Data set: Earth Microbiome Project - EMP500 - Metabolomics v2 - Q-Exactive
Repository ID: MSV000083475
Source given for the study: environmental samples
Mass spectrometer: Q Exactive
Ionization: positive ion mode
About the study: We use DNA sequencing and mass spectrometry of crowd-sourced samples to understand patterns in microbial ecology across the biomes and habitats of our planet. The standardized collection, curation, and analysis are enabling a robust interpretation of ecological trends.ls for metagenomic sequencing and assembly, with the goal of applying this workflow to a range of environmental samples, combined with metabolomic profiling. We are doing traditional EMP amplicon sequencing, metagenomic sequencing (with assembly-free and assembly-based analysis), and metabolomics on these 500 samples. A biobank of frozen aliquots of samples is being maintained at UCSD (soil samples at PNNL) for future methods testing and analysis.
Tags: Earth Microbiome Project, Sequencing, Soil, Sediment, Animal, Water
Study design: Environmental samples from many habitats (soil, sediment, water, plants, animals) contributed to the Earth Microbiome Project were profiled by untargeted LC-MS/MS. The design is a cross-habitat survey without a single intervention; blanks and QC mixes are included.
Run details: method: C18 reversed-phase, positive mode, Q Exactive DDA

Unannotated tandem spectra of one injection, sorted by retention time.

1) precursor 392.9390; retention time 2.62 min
msms:
  60.0561: 0.887
  61.0531: 0.077
  61.0594: 0.090
  172.0589: 0.035
  251.9696: 0.042
  252.9745: 0.125
  268.9937: 0.040
  270.0008: 0.056
  311.0147: 0.066
  312.0223: 0.123
  332.8878: 0.186
  333.8908: 1.000
  392.9387: 0.285

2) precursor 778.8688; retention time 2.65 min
msms:
  60.0560: 1.000
  308.0122: 0.052
  309.0222: 0.063
  310.0117: 0.052
  311.0193: 0.069
  328.8915: 0.157
  330.8899: 0.624
  332.8873: 0.140
  387.9401: 0.138
  389.9380: 0.592
  391.9369: 0.140

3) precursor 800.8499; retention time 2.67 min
msms:
  287.9734: 0.038
  331.9944: 0.048
  409.9226: 0.253
  411.9202: 1.000
  413.9188: 0.210
  427.9314: 0.037
  429.9294: 0.116
  431.9296: 0.039

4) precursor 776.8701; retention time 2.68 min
msms:
  60.0561: 1.000
  308.0144: 0.093
  309.0216: 0.100
  328.8918: 0.486
  330.8896: 0.480
  330.9261: 0.035
  387.9399: 0.419
  387.9863: 0.035
  389.9378: 0.458

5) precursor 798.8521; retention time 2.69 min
msms:
  58.9554: 0.034
  117.1068: 0.038
  287.9739: 0.070
  329.9959: 0.111
  409.8673: 0.047
  409.9223: 0.995
  411.9202: 1.000
  427.9336: 0.103
  429.9303: 0.113
  498.3784: 0.045

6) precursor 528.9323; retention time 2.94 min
msms:
  60.0561: 0.137
  134.0587: 0.043
  135.0663: 0.166
  201.0328: 0.067
  207.0541: 0.065
  243.0545: 1.000
  260.0810: 0.170
  261.0649: 0.080
  278.0918: 0.118
  286.0606: 0.042
  510.9228: 0.048

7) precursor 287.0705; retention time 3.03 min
msms:
  56.0499: 0.032
  60.0560: 0.077
  94.0287: 1.000
  171.9391: 0.302
  173.9369: 0.176
  185.1056: 0.034

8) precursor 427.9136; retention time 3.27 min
msms:
  120.0809: 0.038
  158.0925: 0.140
  160.0484: 0.312
  175.1191: 0.046
  177.0745: 1.000
  179.0903: 0.178
  427.9156: 0.134

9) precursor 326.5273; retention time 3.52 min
msms:
  60.0561: 0.073
  74.0603: 0.042
  83.0366: 0.085
  94.0287: 0.674
  171.9391: 1.000
  172.9431: 0.049
  173.9371: 0.437
  249.8497: 0.044
  250.1299: 0.030
  251.8477: 0.058
  275.1252: 0.041
  292.1515: 0.076
  309.1779: 0.071

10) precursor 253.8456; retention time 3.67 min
msms:
  60.0560: 0.033
  83.0365: 0.031
  91.8690: 0.021
  96.0803: 0.019
  159.9219: 0.032
  162.9445: 0.123
  171.9392: 0.538
  173.9373: 0.036
  190.9400: 0.023
  198.8391: 0.059
  201.8509: 0.022
  212.0908: 0.019
  225.8507: 0.262
  241.8447: 0.032
  245.2059: 0.066
  253.8456: 1.000

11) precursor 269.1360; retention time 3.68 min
msms:
  144.9522: 0.080
  146.9503: 0.056
  197.1146: 0.086
  225.8686: 0.068
  251.8475: 0.211
  269.1357: 1.000

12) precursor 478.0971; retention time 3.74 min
msms:
  60.0561: 1.000
  86.0350: 0.156
  162.0659: 0.138
  164.0815: 0.203
  176.0817: 0.410
  181.1083: 0.266
  188.0820: 0.135
  189.0771: 0.225
  191.0926: 0.581
  202.0608: 0.308
  207.0875: 0.207
  219.0875: 0.203
  247.0931: 0.271
  259.0937: 0.541
  261.1098: 0.439
  271.0939: 0.185
  273.1091: 0.394
  278.1357: 0.243
  290.1353: 0.229
  352.0393: 0.222
  449.0660: 0.626
  478.0931: 0.154

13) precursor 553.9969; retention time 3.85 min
msms:
  65.9614: 0.030
  70.0655: 0.041
  162.0660: 0.050
  164.0818: 0.347
  173.9367: 0.065
  176.0818: 0.947
  181.1091: 0.040
  191.0920: 0.065
  193.1086: 0.561
  210.1350: 0.258
  219.0878: 0.461
  236.1144: 1.000
  262.0933: 0.254
  364.0385: 0.139
  366.0388: 0.132
  381.0670: 0.312
  383.0652: 0.341
  407.0449: 0.133
  409.0440: 0.202
  466.1943: 0.043

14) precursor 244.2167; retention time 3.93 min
msms:
  58.0656: 0.049
  92.8909: 0.016
  141.0479: 0.067
  171.9391: 0.035
  202.0609: 0.112
  216.2029: 0.050
  235.1926: 0.030
  244.2166: 1.000

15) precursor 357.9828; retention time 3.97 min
msms:
  60.0561: 0.190
  83.0368: 0.070
  122.0712: 0.062
  160.0859: 0.127
  171.9391: 1.000
  173.9372: 0.620
  174.9406: 0.032
  188.0818: 0.055
  217.0315: 0.034
  217.1086: 0.101
  245.1143: 0.045
  249.8499: 0.182
  251.8475: 0.403
  253.8456: 0.111
  257.1145: 0.048
  262.1400: 0.040
  276.1572: 0.071
  293.1829: 0.086
  302.1350: 0.031
  319.1622: 0.133

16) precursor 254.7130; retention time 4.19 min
msms:
  180.0678: 0.164
  181.0758: 0.164
  182.0823: 0.036
  197.0946: 1.000
  198.0983: 0.204
  225.1380: 0.063
  237.1383: 0.124
  238.1423: 0.046
  246.1847: 0.100
  254.7129: 0.522

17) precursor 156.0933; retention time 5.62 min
msms:
  51.0200: 0.027
  72.0813: 0.030
  72.9374: 0.345
  73.9378: 0.132
  90.9476: 0.186
  91.9481: 0.111
  96.0527: 0.070
  99.0353: 0.034
  108.9582: 0.055
  113.9636: 0.316
  114.9662: 0.324
  131.9739: 0.139
  132.0521: 0.031
  132.9767: 0.173
  133.0550: 0.029
  141.0699: 0.667
  156.0934: 1.000

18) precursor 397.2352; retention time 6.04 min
msms:
  57.9804: 0.054
  78.9147: 0.056
  91.8661: 0.117
  96.9131: 0.058
  107.0860: 0.069
  109.1012: 0.134
  129.8881: 0.060
  145.1005: 0.070
  179.1039: 0.142
  379.3122: 0.075
  397.2408: 1.000

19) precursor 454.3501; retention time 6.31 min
msms:
  351.2869: 0.313
  367.2818: 1.000
  454.3502: 0.266

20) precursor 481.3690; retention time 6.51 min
msms:
  91.8650: 0.054
  104.1076: 0.055
  160.8814: 0.061
  378.3043: 0.332
  393.2992: 0.193
  394.3005: 1.000
  481.3684: 0.247

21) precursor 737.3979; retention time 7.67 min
msms:
  91.8663: 0.036
  303.0951: 1.000
  345.2405: 0.060
  369.2762: 0.075
  457.2901: 0.102
  737.3967: 0.119

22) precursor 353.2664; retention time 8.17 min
msms:
  80.9482: 0.131
  90.9770: 0.153
  140.8747: 0.050
  174.1411: 0.046
  204.1332: 0.045
  247.3030: 0.046
  353.2661: 1.000

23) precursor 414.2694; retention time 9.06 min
msms:
  171.0056: 0.031
  189.0163: 0.066
  301.1403: 0.106
  302.1449: 0.149
  414.2693: 1.000

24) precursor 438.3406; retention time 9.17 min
msms:
  93.0243: 0.046
  94.0653: 0.043
  127.9486: 0.041
  154.9936: 0.054
  158.7983: 0.056
  378.3149: 0.155
  438.3416: 1.000

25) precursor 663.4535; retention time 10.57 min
msms:
  57.0704: 0.371
  74.9034: 0.060
  78.9567: 0.062
  121.9075: 0.056
  174.8940: 0.078
  325.9931: 0.080
  327.0779: 0.419
  383.1417: 0.608
  439.2021: 0.737
  495.2001: 0.093
  495.2668: 1.000
  534.4053: 0.083
  551.3292: 0.368
  607.3929: 0.143

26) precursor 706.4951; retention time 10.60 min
msms:
  57.0704: 0.186
  164.8489: 0.031
  277.9230: 0.032
  291.1892: 0.035
  327.0779: 0.121
  383.1405: 0.267
  439.2022: 0.473
  444.2758: 0.032
  495.2658: 1.000
  551.3275: 0.451
  607.3922: 0.419
  627.9557: 0.043
  629.9121: 0.034
  663.4522: 0.133

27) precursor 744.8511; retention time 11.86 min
msms:
  64.9778: 0.462
  90.9767: 0.040
  158.9646: 0.039
  200.9521: 1.000
  226.9517: 0.039
  336.9268: 0.267
  404.9144: 0.061

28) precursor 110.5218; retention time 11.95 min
msms:
  72.9373: 0.044
  77.9989: 0.229
  87.0041: 1.000
  88.0042: 0.679
  90.9476: 0.041
  96.0092: 0.045
  97.0095: 0.214

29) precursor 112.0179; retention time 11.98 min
msms:
  70.9421: 1.000
  88.0043: 0.062
  88.9524: 0.679
  89.0019: 0.905
  98.0072: 0.390
  106.9629: 0.172

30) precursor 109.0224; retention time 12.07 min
msms:
  67.9352: 1.000
  68.9430: 0.037
  77.0013: 0.083
  85.9455: 0.057
  86.0064: 0.557
  95.0116: 0.043
  103.9560: 0.031

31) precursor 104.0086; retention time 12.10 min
msms:
  58.0656: 0.040
  60.9581: 0.032
  60.9869: 0.051
  62.9295: 0.390
  78.9972: 0.135
  97.0076: 1.000
  99.0032: 0.081

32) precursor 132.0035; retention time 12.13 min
msms:
  62.9294: 0.102
  72.9374: 1.000
  88.0042: 0.323
  89.0020: 0.162
  90.9032: 0.122
  90.9477: 0.741
  97.0096: 0.158
  98.0073: 0.079
  99.0032: 0.132
  108.9582: 0.208
  113.9636: 0.656
  115.9640: 0.053
  121.9662: 0.059
  122.0192: 0.239
